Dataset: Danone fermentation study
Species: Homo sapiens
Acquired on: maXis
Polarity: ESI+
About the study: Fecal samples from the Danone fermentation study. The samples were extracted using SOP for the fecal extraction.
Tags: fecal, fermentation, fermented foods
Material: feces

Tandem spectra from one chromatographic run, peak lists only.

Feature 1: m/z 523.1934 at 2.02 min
124.0522:5 137.0598:4 209.0755:7 213.1319:4 230.8626:4 321.9252:5 337.1039:100 338.1084:21 359.1111:5 405.1147:5 498.4948:22 499.0034:8 499.5053:4 507.4991:11

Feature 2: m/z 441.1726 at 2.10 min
86.0935:10 90.1266:15 124.9555:10 147.0465:11 203.0623:11 230.9635:10 233.0709:16 253.1866:11 255.0889:10 302.1803:12 315.1344:33 337.1047:30 399.0886:21 441.1739:100

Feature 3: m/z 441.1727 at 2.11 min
110.0748:8 147.1164:8 206.1032:8 215.0204:9 225.8777:7 231.1164:9 244.1111:7 259.0736:10 279.0808:9 285.0945:9 315.1333:7 337.1055:14 411.1699:11 441.1756:100

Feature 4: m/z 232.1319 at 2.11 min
86.0951:41 111.0789:53 130.0666:73 143.0640:62 158.0956:100 159.1058:73 161.0614:37 181.0940:37 186.1463:47 188.1070:38 208.8150:37 215.0285:66 216.1594:61 217.1103:41

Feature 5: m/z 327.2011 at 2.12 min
89.0591:57 116.0718:32 125.1179:13 133.0866:89 151.0962:12 177.1059:23 213.1559:12 219.1784:13 222.0540:11 272.3345:14 308.6732:14 319.1073:13 325.1618:21 327.2040:100

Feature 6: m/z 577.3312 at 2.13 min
116.0746:14 126.0646:12 141.0980:16 169.0956:26 213.1219:89 263.1129:13 266.1468:24 267.1559:14 337.1012:90 365.1354:39 365.2149:41 366.1379:17 366.2286:23 577.3369:100

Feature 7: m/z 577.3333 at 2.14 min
116.0722:28 141.1006:18 169.0972:60 213.1225:100 266.1450:53 267.1231:14 286.1515:18 337.1025:68 337.2148:18 337.2358:18 361.1917:14 365.1379:26 365.2195:38 577.3361:51

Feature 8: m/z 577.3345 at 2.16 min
141.1024:25 168.0909:10 169.0957:33 169.1313:11 213.1214:76 214.1232:12 252.1367:10 261.1096:37 265.1444:11 266.1516:19 337.1055:20 365.1323:23 365.2148:45 577.3345:100

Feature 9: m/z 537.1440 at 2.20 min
161.0309:5 205.0176:17 206.0203:5 223.0282:47 241.0381:94 242.0432:12 249.0733:5 259.0488:19 309.1770:5 371.0822:100 372.0867:17 373.0873:5 389.0910:30 390.0987:6

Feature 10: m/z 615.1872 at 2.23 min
149.0599:2 223.1104:2 229.1548:2 301.0411:4 301.0716:13 302.0661:2 337.1049:100 338.1100:18

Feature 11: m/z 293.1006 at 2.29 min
127.1141:17 136.0790:19 163.1212:10 189.0692:12 204.1217:11 213.1230:11 218.0757:16 241.0350:13 242.0371:18 252.1209:10 269.0316:12 283.1680:10 291.1319:12 293.1014:100

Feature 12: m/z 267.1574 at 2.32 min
107.0825:12 113.9633:11 140.0679:10 149.0969:9 165.0906:9 195.0310:9 209.1131:9 210.1159:18 215.0290:12 239.0885:10 240.1107:9 249.1110:40 258.8153:11 267.1570:100

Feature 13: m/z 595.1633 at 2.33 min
109.0119:10 214.1340:12 253.1424:18 265.1433:10 269.0593:10 279.1300:15 281.1381:100 283.1496:84 284.1496:19 307.0652:11 337.0302:13 337.1058:86 338.1048:24 577.1487:11

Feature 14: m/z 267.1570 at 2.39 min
86.0975:4 112.0466:7 134.9415:4 137.0581:4 169.1301:5 182.0095:4 198.1098:4 209.1172:4 247.0754:4 248.1080:7 251.1682:4 256.9427:5 265.0345:4 267.1570:100

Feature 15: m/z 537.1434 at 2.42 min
149.0602:6 187.0072:10 205.0174:28 223.0279:63 224.0296:7 241.0382:100 242.0378:4 259.0480:22 337.1034:8 371.0238:3 371.0786:59 372.0838:16 389.0903:69 390.0956:15

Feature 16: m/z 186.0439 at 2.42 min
77.0358:4 103.0557:6 105.0388:4 107.0496:10 121.0655:100 122.0726:6 123.0792:5 144.9850:5 149.0609:77 150.0671:12 164.0840:5 167.1083:7 181.9440:6 186.0462:20

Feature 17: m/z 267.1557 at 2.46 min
97.0788:2 99.0805:3 175.1142:2 181.0789:2 194.0776:2 196.0427:2 215.0163:4 231.1151:2 245.0457:2 249.0790:3 249.1114:13 250.1451:4 265.1464:3 267.1578:100

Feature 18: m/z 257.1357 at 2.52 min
133.1471:11 138.0569:11 162.1349:10 163.0761:20 165.0575:11 177.1213:15 178.9595:17 185.1057:10 201.0256:9 202.1087:10 210.1210:12 239.1375:10 247.1508:15 257.1362:100

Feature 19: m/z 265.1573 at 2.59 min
121.1080:46 125.0587:45 129.0695:90 141.0693:42 149.0999:85 185.1277:43 191.1058:45 194.0913:71 205.1257:42 209.1108:68 225.2384:71 249.1156:87 249.1482:100 256.0885:48

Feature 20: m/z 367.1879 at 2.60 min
82.9452:5 140.0687:4 220.1411:4 234.1253:7 234.7685:5 243.1008:5 244.1040:4 253.1143:6 296.2848:4 302.2446:4 306.7699:6 320.1881:5 365.1360:100 365.2052:6

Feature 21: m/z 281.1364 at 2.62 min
123.0396:7 124.0495:4 124.0793:4 127.1089:2 137.0596:3 165.0886:3 179.1063:4 211.9365:3 251.1221:8 265.0612:3 265.1436:3 271.0495:3 278.1512:3 281.1355:100

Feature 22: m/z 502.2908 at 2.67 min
89.0608:3 109.0669:3 137.0593:16 177.0541:5 179.0668:3 236.1289:24 236.9604:3 237.1333:6 250.1449:4 279.1309:2 295.0868:3 338.1089:3 500.2324:6 502.2903:100

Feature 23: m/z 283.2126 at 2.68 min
110.0740:3 112.0858:59 113.0904:10 123.0421:3 139.1146:3 225.1077:3 247.1313:3 249.1119:2 249.1788:3 250.1424:3 265.1407:4 267.1685:3 281.1330:2 283.2114:100

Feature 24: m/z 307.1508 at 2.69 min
107.0864:14 137.8319:7 167.0956:8 187.0180:7 194.1128:8 208.0887:7 267.0523:8 273.0786:10 286.0665:13 287.1243:9 289.1476:11 305.0986:11 305.1393:13 307.1495:100

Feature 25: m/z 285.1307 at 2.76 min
99.0468:4 121.0841:4 122.1105:4 143.1017:7 151.0866:4 154.0635:6 165.0190:4 187.0370:5 199.0164:5 244.1983:4 247.1084:8 249.1880:5 267.1779:5 285.1308:100

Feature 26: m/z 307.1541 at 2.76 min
136.0666:8 152.0578:12 153.0436:11 160.0786:7 167.0668:8 186.0257:7 195.1306:7 259.0471:6 262.1394:5 264.1439:5 283.0168:10 288.1518:5 290.1789:5 307.1520:100

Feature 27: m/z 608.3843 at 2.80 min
89.0607:79 133.0854:47 226.9447:8 267.1578:97 269.1576:9 293.1339:11 337.1002:16 351.1782:8 363.1446:8 365.1384:21 375.1228:9 591.3612:61 592.3647:15 608.3895:100

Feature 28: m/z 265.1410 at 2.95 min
86.0975:4 111.0795:3 147.0473:3 147.0846:3 173.0595:3 189.0899:3 191.1202:3 204.0950:3 205.0826:8 209.1166:9 217.0845:4 231.1103:4 249.1580:5 265.1419:100

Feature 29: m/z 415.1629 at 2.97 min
149.0602:22 165.0536:31 174.0334:12 179.0352:12 188.0683:11 207.0671:20 209.0490:19 227.0613:27 233.0765:12 245.0643:31 251.0916:24 263.0785:89 357.1311:56 415.1617:100

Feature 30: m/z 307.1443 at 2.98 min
121.0621:5 137.0379:5 153.0394:5 192.1060:5 205.0518:5 212.1721:4 249.1954:5 271.2028:4 289.2006:4 291.1609:6 305.1030:8 305.1339:12 305.1932:5 307.1484:100
